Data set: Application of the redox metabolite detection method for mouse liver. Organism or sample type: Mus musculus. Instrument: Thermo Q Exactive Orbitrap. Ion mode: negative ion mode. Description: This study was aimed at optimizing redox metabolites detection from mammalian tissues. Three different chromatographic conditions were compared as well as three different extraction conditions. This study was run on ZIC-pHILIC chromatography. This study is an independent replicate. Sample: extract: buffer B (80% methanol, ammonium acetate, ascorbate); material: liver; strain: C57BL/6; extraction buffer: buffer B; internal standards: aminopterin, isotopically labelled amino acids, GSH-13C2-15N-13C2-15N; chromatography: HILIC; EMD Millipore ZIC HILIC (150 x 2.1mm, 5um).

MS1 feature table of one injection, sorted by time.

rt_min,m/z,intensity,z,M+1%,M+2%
9.93,137.967,5.1e4,-,-,-
9.93,307.044,4.9e4,-,-,-
9.93,187.025,4.4e4,-,-,-
9.93,274.980,3.9e4,-,-,-
9.93,343.042,3.4e4,-,-,-
9.93,333.023,3.0e4,-,-,-
9.93,137.987,2.9e4,-,-,-
9.93,698.104,2.8e4,-,-,-
9.93,187.061,2.5e4,-,-,-
9.93,397.131,2.5e4,-,-,-
9.93,720.086,2.2e4,-,-,-
9.93,391.029,2.1e4,-,-,-
9.93,343.038,2.1e4,-,-,-
9.93,318.003,1.9e4,-,-,-
9.95,537.016,1.4e5,-,-,-
9.95,512.139,3.5e4,-,-,-
9.95,518.070,2.4e4,-,-,-
9.96,188.057,1.4e5,-,-,-
9.96,300.049,1.4e5,-,-,-
9.96,297.883,1.3e5,-,-,-
9.96,460.901,1.3e5,-,-,-
9.96,185.009,1.2e5,-,-,-
9.96,305.069,1.1e5,-,-,-
9.96,366.966,1.0e5,-,-,-
9.96,304.115,9.3e4,-,-,-
9.96,384.977,9.3e4,-,-,-
9.96,364.991,8.8e4,-,-,-
9.96,379.069,7.3e4,-,-,-
9.96,296.021,6.4e4,-,-,-
9.96,351.006,6.0e4,-,-,-
9.96,152.996,5.0e4,-,-,-
9.96,515.034,4.9e4,-,-,-
9.96,307.115,4.4e4,-,-,-
9.96,248.946,4.2e4,-,-,-
9.96,286.920,3.6e4,-,-,-
9.96,208.962,3.6e4,-,-,-
9.96,402.949,3.5e4,-,-,-
9.96,250.973,3.4e4,-,-,-
9.96,367.053,3.2e4,-,-,-
9.96,308.099,2.9e4,-,-,-
9.96,437.162,2.9e4,-,-,-
9.96,114.056,2.8e4,-,-,-
9.96,538.979,2.8e4,-,-,-
9.96,221.182,2.7e4,-,-,-
9.96,158.994,2.4e4,-,-,-
9.96,251.165,2.4e4,-,-,-
9.96,236.979,2.4e4,-,-,-
9.96,380.977,2.3e4,-,-,-
9.96,511.214,2.2e4,-,-,-
9.96,159.103,2.2e4,-,-,-
9.96,165.997,2.1e4,-,-,-
9.96,382.551,2.1e4,-,-,-
9.96,238.128,2.0e4,-,-,-
9.97,598.037,6.2e4,-,-,-
9.97,497.198,3.9e4,-,-,-
9.97,256.970,2.3e4,-,-,-
9.97,595.023,1.9e4,-,-,-
9.98,219.015,6.4e4,-,-,-
9.98,620.022,6.4e4,1,15,-
9.98,365.049,5.6e4,-,-,-
9.98,319.044,5.4e4,-,-,-
9.98,380.967,4.2e4,-,-,-
9.98,408.966,4.0e4,-,-,-
9.98,483.183,3.9e4,-,-,-
9.98,225.186,2.3e4,-,-,-
9.98,232.968,2.0e4,-,-,-
9.98,160.962,1.9e4,-,-,-
9.98,252.955,1.9e4,-,-,-
10.00,513.123,4.8e4,-,-,-
10.00,538.019,2.2e4,-,-,-
10.00,254.963,2.1e4,-,-,-
10.01,386.985,8.3e4,-,-,-
10.01,466.003,7.5e4,1,28,13
10.01,290.968,7.4e4,-,-,-
10.01,214.970,5.8e4,-,-,-
10.01,381.045,5.8e4,-,-,-
10.01,148.033,4.9e4,-,-,-
10.01,445.052,4.0e4,-,-,-
10.01,423.008,3.9e4,-,-,-
10.01,337.056,3.0e4,-,-,-
10.01,213.143,2.7e4,-,-,-
10.01,553.048,2.4e4,-,-,-
10.01,93.019,2.3e4,-,-,-
10.01,334.126,2.3e4,-,-,-
10.01,140.036,2.2e4,-,-,-
10.01,689.042,2.1e4,-,-,-
10.01,227.997,2.1e4,-,-,-
10.01,447.992,1.8e4,-,-,-
10.03,642.002,2.2e4,-,-,-
10.04,273.038,1.0e5,-,-,-
10.04,211.001,1.0e5,-,-,-
10.04,555.011,4.3e4,-,-,-
10.04,209.030,3.7e4,-,-,-
10.04,149.010,2.3e4,-,-,-
10.04,231.016,2.2e4,-,-,-
10.04,344.972,2.0e4,-,-,-
10.06,517.025,5.3e4,-,-,-
10.06,566.980,3.4e4,-,-,-
10.06,648.070,2.0e4,-,-,-
10.08,448.005,1.3e5,1,11,-
10.08,99.009,1.2e5,-,-,-
10.08,341.005,6.5e4,-,-,-
10.08,245.971,5.5e4,-,-,-
10.08,230.022,4.6e4,-,-,-
10.08,145.124,3.5e4,-,-,-
10.08,515.056,3.4e4,-,-,-
10.08,469.987,3.0e4,-,-,-
10.08,750.063,2.7e4,-,-,-
10.08,157.051,2.6e4,-,-,-
10.08,323.009,2.6e4,-,-,-
10.08,822.057,2.6e4,-,-,-
10.08,328.981,2.5e4,-,-,-
10.08,375.082,2.4e4,-,-,-
10.08,539.006,2.4e4,-,-,-
10.08,233.191,2.3e4,-,-,-
10.08,800.075,2.2e4,-,-,-
10.08,504.000,1.9e4,-,-,-
10.11,303.036,1.1e5,-,-,-
10.11,401.007,1.1e5,-,-,-
10.11,647.067,8.8e4,-,-,-
10.11,111.020,7.5e4,-,-,-
10.11,493.027,5.3e4,-,-,-
10.11,103.040,4.6e4,-,-,-
10.11,478.984,3.5e4,-,-,-
10.11,251.004,3.4e4,-,-,-
10.11,247.049,3.4e4,-,-,-
10.11,644.026,3.1e4,-,-,-
10.11,378.987,3.0e4,-,-,-
10.11,150.020,2.6e4,-,-,-
10.11,400.969,2.5e4,-,-,-
10.11,177.041,1.9e4,-,-,-
10.11,538.029,1.9e4,-,-,-
10.13,280.023,9.6e4,-,-,-
10.13,366.993,6.2e4,-,-,-
10.15,168.991,1.4e5,-,-,-
10.15,185.057,1.1e5,-,-,-
10.15,650.041,6.4e4,1,21,-
10.15,509.083,3.9e4,-,-,-
10.15,246.968,3.6e4,-,-,-
10.15,231.051,2.9e4,-,-,-
10.15,142.051,2.7e4,-,-,-
10.15,210.029,2.4e4,-,-,-
10.15,497.525,2.2e4,-,-,-
10.15,363.009,1.9e4,-,-,-
10.15,265.164,1.9e4,-,-,-
10.19,295.885,5.8e4,-,-,-
10.19,340.126,5.7e4,-,-,-
10.19,145.014,5.6e4,-,-,-
10.19,323.079,5.5e4,-,-,-
10.19,188.057,4.7e4,-,-,-
10.19,465.140,3.3e4,-,-,-
10.19,196.055,2.9e4,-,-,-
10.19,341.109,2.7e4,-,-,-
10.19,666.008,2.4e4,-,-,-
10.19,429.031,2.4e4,-,-,-
10.19,133.066,2.2e4,-,-,-
10.19,239.004,2.0e4,-,-,-
10.19,208.935,1.9e4,-,-,-
10.19,223.077,1.9e4,-,-,-
10.19,196.011,1.9e4,-,-,-
10.21,332.063,6.9e4,-,-,-
10.21,613.143,2.3e4,-,-,-
10.21,611.147,2.2e4,-,-,-
10.22,258.038,5.5e4,-,-,-
10.22,672.022,3.0e4,-,-,-
10.22,159.030,2.3e4,-,-,-
10.22,364.991,2.2e4,-,-,-
10.22,144.976,2.0e4,-,-,-
10.26,154.062,3.4e4,-,-,-
10.26,303.536,2.9e4,-,-,-
10.26,250.948,1.9e4,-,-,-
10.26,406.903,1.9e4,-,-,-
10.30,140.978,1.0e5,-,-,-
10.30,204.913,4.6e4,-,-,-
10.30,328.879,4.1e4,-,-,-
10.30,313.931,3.5e4,-,-,-
10.30,140.966,3.1e4,-,-,-
10.30,298.914,2.7e4,-,-,-
10.30,184.968,2.6e4,-,-,-
10.30,294.180,2.3e4,-,-,-
10.30,238.889,2.2e4,-,-,-
10.30,148.962,1.9e4,-,-,-
10.30,229.083,1.9e4,-,-,-
10.30,253.050,1.9e4,-,-,-
10.30,207.139,1.9e4,-,-,-
10.30,145.087,1.9e4,-,-,-
10.32,262.908,5.4e4,-,-,-
10.33,173.958,5.2e4,-,-,-
10.33,180.958,4.3e4,-,-,-
10.33,174.955,3.1e4,-,-,-
10.33,239.035,2.6e4,-,-,-
10.33,260.089,2.4e4,-,-,-
10.33,235.954,2.2e4,-,-,-
10.33,312.914,2.1e4,-,-,-
10.33,298.047,2.0e4,-,-,-
10.33,334.897,1.9e4,-,-,-
10.35,222.915,1.2e5,-,-,-
10.37,228.932,1.0e5,-,-,-
10.37,188.940,1.0e5,-,-,-
10.37,122.968,9.9e4,-,-,-
10.37,256.891,2.7e4,-,-,-
10.37,151.077,2.2e4,-,-,-
10.37,320.896,2.0e4,-,-,-
10.39,369.022,1.3e5,1,13,-
10.39,391.004,5.4e4,-,-,-
10.41,185.009,1.0e5,-,-,-
10.41,232.925,7.4e4,-,-,-
10.41,173.016,6.6e4,-,-,-
10.41,340.125,6.3e4,-,-,-
10.41,206.950,6.2e4,-,-,-
10.41,297.883,5.0e4,-,-,-
10.41,162.961,4.6e4,-,-,-
10.41,188.057,3.0e4,-,-,-
10.41,246.930,2.9e4,-,-,-
10.41,294.135,2.9e4,-,-,-
10.41,187.025,2.8e4,-,-,-
10.41,266.151,2.7e4,-,-,-
10.41,75.045,2.7e4,-,-,-
10.41,242.052,2.7e4,-,-,-
10.41,231.028,2.5e4,-,-,-
10.41,244.906,2.5e4,-,-,-
10.41,169.098,2.3e4,-,-,-
10.41,166.015,2.3e4,-,-,-
10.41,249.171,2.3e4,-,-,-
10.41,194.940,2.2e4,-,-,-
10.43,267.074,3.9e4,-,-,-
10.43,297.107,1.9e4,-,-,-
10.44,258.921,3.4e4,-,-,-
10.44,152.035,3.3e4,-,-,-
10.44,103.004,3.1e4,-,-,-
10.44,294.904,2.9e4,-,-,-
10.44,382.551,2.8e4,-,-,-
10.44,221.182,2.5e4,-,-,-
10.44,166.041,2.0e4,-,-,-
10.44,328.925,1.8e4,-,-,-
10.48,78.959,5.2e4,-,-,-
10.48,458.903,5.1e4,-,-,-
10.48,503.055,4.6e4,-,-,-
10.48,74.994,4.2e4,-,-,-
10.48,184.968,4.1e4,-,-,-
10.48,364.991,4.1e4,-,-,-
10.48,286.920,2.9e4,-,-,-
10.48,460.900,2.5e4,-,-,-
10.48,167.021,2.2e4,-,-,-
10.48,97.030,2.1e4,-,-,-
10.48,330.047,2.0e4,-,-,-
10.48,197.155,1.9e4,-,-,-
10.50,267.958,2.0e4,-,-,-
10.52,198.986,6.7e4,-,-,-
10.52,201.986,3.7e4,-,-,-
10.52,86.025,3.5e4,-,-,-
10.52,116.035,2.2e4,-,-,-
10.52,149.061,2.0e4,-,-,-
10.54,304.068,2.0e4,-,-,-
10.55,337.078,4.0e4,-,-,-
10.55,127.040,3.1e4,-,-,-
10.55,163.025,3.1e4,-,-,-
10.55,235.992,3.1e4,-,-,-
10.55,314.965,2.9e4,-,-,-
10.55,239.202,2.3e4,-,-,-
10.55,154.996,2.2e4,-,-,-
10.59,236.988,9.8e4,-,-,-
10.59,133.020,4.8e4,-,-,-
10.59,199.098,3.3e4,-,-,-
10.59,312.994,2.7e4,-,-,-
10.59,420.022,2.0e4,-,-,-
10.59,161.994,2.0e4,-,-,-
10.61,237.988,3.3e4,-,-,-
10.63,259.971,5.1e4,-,-,-
10.63,206.031,3.6e4,-,-,-
10.63,213.143,3.0e4,-,-,-
10.63,174.004,2.8e4,-,-,-
10.63,112.004,2.8e4,-,-,-
10.63,196.929,2.6e4,-,-,-
10.63,277.037,2.6e4,-,-,-
10.63,224.978,2.2e4,-,-,-
10.66,177.004,9.7e4,-,-,-
10.66,357.000,8.0e4,-,-,-
10.66,158.944,7.8e4,-,-,-
10.66,314.906,7.0e4,-,-,-
10.66,220.900,5.1e4,-,-,-
10.66,136.950,4.2e4,-,-,-
10.66,476.959,3.6e4,-,-,-
10.66,319.012,3.4e4,-,-,-
10.66,133.019,3.4e4,-,-,-
10.66,252.973,2.7e4,-,-,-
10.66,146.994,2.7e4,-,-,-
10.66,358.870,2.7e4,-,-,-
10.66,252.924,2.6e4,-,-,-
10.66,236.903,2.5e4,-,-,-
10.66,172.025,2.2e4,-,-,-
10.66,357.948,2.0e4,-,-,-
10.66,335.043,2.0e4,-,-,-
10.66,93.019,1.9e4,-,-,-
10.68,261.038,4.9e4,-,-,-
10.68,234.914,2.1e4,-,-,-
10.70,194.947,1.5e5,-,-,-
10.70,174.947,1.4e5,-,-,-
10.70,176.936,1.1e5,-,-,-
10.70,152.927,9.6e4,-,-,-
10.70,378.982,8.1e4,-,-,-
10.70,198.918,7.2e4,-,-,-
10.70,192.920,6.8e4,-,-,-
10.70,254.913,4.9e4,-,-,-
10.70,260.892,4.3e4,-,-,-
10.70,168.991,3.4e4,-,-,-
10.70,434.865,3.3e4,-,-,-
10.70,254.875,3.0e4,-,-,-
10.70,412.883,2.4e4,-,-,-
10.70,221.118,1.9e4,-,-,-
10.74,629.138,1.2e5,1,29,10
10.74,118.952,8.8e4,-,-,-
10.74,238.910,6.7e4,-,-,-
10.74,136.962,6.4e4,-,-,-
10.74,336.888,5.9e4,-,-,-
10.74,395.969,4.7e4,-,-,-
10.74,169.087,4.3e4,-,-,-
10.74,96.985,3.7e4,-,-,-
10.74,176.942,2.7e4,-,-,-
10.74,72.993,2.6e4,-,-,-
10.74,294.868,2.4e4,-,-,-
10.74,179.989,2.2e4,-,-,-
10.74,258.921,2.0e4,-,-,-
10.74,274.141,2.0e4,-,-,-
10.74,306.985,2.0e4,-,-,-
10.76,393.012,4.1e4,-,-,-
10.77,286.060,7.4e4,-,-,-
10.77,217.035,5.7e4,-,-,-
10.77,349.022,3.4e4,-,-,-
10.77,123.009,2.7e4,-,-,-
10.77,223.076,2.0e4,-,-,-
10.81,221.060,4.6e4,-,-,-
10.81,503.162,2.8e4,-,-,-
10.81,549.063,2.5e4,-,-,-
10.81,467.045,2.4e4,-,-,-
10.81,163.113,2.2e4,-,-,-
10.81,506.969,2.1e4,-,-,-
10.81,211.134,1.8e4,-,-,-
10.83,326.974,5.1e4,-,-,-
10.84,387.010,5.7e4,-,-,-
10.84,199.001,5.5e4,-,-,-
10.84,408.992,4.8e4,-,-,-
10.84,497.055,3.7e4,-,-,-
10.84,116.072,2.5e4,-,-,-
10.84,168.013,2.4e4,-,-,-
10.84,489.026,2.4e4,-,-,-
10.84,519.036,2.2e4,-,-,-
10.84,254.965,2.0e4,-,-,-
10.84,207.139,1.9e4,-,-,-
10.88,152.986,1.2e5,-,-,-
10.88,422.026,9.3e4,-,-,-
10.88,212.033,7.3e4,-,-,-
10.88,387.118,4.8e4,-,-,-
10.88,135.035,4.4e4,-,-,-
10.88,160.962,4.1e4,-,-,-
10.88,535.037,3.3e4,-,-,-
10.88,328.938,2.4e4,-,-,-
10.88,166.041,1.8e4,-,-,-
10.92,263.475,1.2e5,-,-,-
10.92,157.012,8.4e4,-,-,-
10.92,527.957,7.9e4,1,39,-
10.92,96.977,7.3e4,-,-,-
10.92,319.044,6.1e4,-,-,-
10.92,310.988,6.0e4,-,-,-
10.92,325.520,4.9e4,-,-,-
10.92,88.988,4.5e4,-,-,-
10.92,351.038,3.7e4,-,-,-
10.92,306.985,2.5e4,-,-,-
10.92,140.035,2.5e4,-,-,-
10.92,473.170,2.5e4,-,-,-
10.92,96.009,2.4e4,-,-,-
10.92,411.059,2.3e4,-,-,-
10.92,437.019,2.2e4,-,-,-
10.92,602.996,2.2e4,-,-,-
10.92,253.086,2.2e4,-,-,-
10.92,392.028,2.1e4,-,-,-
10.92,522.042,2.0e4,-,-,-
10.92,284.954,1.9e4,-,-,-
10.94,348.956,5.4e4,-,-,-
10.95,153.092,3.0e4,-,-,-
10.95,185.965,2.7e4,-,-,-
10.95,388.966,2.4e4,-,-,-
10.95,239.004,2.2e4,-,-,-
10.95,225.186,2.1e4,-,-,-
10.95,132.030,2.1e4,-,-,-
10.95,299.015,1.9e4,-,-,-
10.97,402.995,1.5e5,1,15,-
10.97,286.060,7.0e4,-,-,-
10.97,332.063,3.1e4,-,-,-
10.97,263.976,3.0e4,-,-,-
10.99,685.011,5.1e4,1,25,-
10.99,706.993,4.0e4,-,-,-
10.99,652.049,3.3e4,-,-,-
10.99,198.002,3.2e4,-,-,-
10.99,142.051,2.1e4,-,-,-
10.99,112.988,2.1e4,-,-,-
10.99,549.940,2.0e4,-,-,-
11.01,587.031,1.4e5,1,15,-
11.01,609.013,4.8e4,-,-,-
11.01,246.992,1.9e4,-,-,-
